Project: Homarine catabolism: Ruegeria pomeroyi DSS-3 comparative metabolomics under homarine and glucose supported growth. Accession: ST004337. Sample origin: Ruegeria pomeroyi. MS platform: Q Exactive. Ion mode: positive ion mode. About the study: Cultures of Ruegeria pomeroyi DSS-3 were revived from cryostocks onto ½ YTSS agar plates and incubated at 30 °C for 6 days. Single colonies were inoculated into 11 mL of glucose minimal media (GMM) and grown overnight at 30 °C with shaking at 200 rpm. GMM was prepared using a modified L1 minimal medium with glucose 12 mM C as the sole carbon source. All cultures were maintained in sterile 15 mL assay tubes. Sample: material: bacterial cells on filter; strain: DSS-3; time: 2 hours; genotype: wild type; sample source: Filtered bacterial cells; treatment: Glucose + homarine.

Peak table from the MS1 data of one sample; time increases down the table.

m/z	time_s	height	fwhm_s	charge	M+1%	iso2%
313.1759	396	5.0e4	37	-	-	-
106.0530	396	3.9e4	61	-	-	-
139.0502	396	3.8e4	7	-	-	-
193.1337	396	3.3e4	16	-	-	-
405.1995	396	2.8e4	50	-	-	-
211.1695	396	2.6e4	37	-	-	-
493.3273	396	2.5e4	27	-	-	-
188.1283	396	2.4e4	22	-	-	-
330.2640	396	2.2e4	44	-	-	-
214.1437	396	2.1e4	12	-	-	-
360.3238	396	2.1e4	33	-	-	-
229.1914	396	1.9e4	26	-	-	-
355.3683	396	1.8e4	21	-	-	-
141.0911	396	1.8e4	16	-	-	-
538.1633	396	1.8e4	25	-	-	-
183.0742	396	1.8e4	33	-	-	-
213.1599	396	1.8e4	8	-	-	-
227.1635	396	1.7e4	30	-	-	-
235.9131	396	1.7e4	25	-	-	-
468.3900	396	1.6e4	23	-	-	-
298.0970	396	1.6e4	36	-	-	-
194.0675	400	8.2e4	22	-	-	-
88.0512	400	6.0e4	25	-	-	-
154.0445	402	1.8e4	35	-	-	-
141.0659	404	5.4e4	20	-	-	-
186.1127	404	1.6e4	38	-	-	-
137.0459	406	1.1e5	25	-	-	-
159.0278	406	3.0e4	20	-	-	-
216.0493	407	5.1e4	20	-	-	-
110.0717	409	1.6e5	4	-	-	-
140.0819	409	1.2e5	4	-	-	-
137.0823	409	1.0e5	4	-	-	-
154.0976	409	7.6e4	5	-	-	-
136.0871	409	7.5e4	4	-	-	-
123.0668	409	6.2e4	7	-	-	-
568.2967	409	6.0e4	6	-	-	-
169.1085	409	5.2e4	4	-	-	-
149.0823	409	5.2e4	5	-	-	-
139.0965	409	3.8e4	7	-	-	-
166.0976	409	3.6e4	8	-	-	-
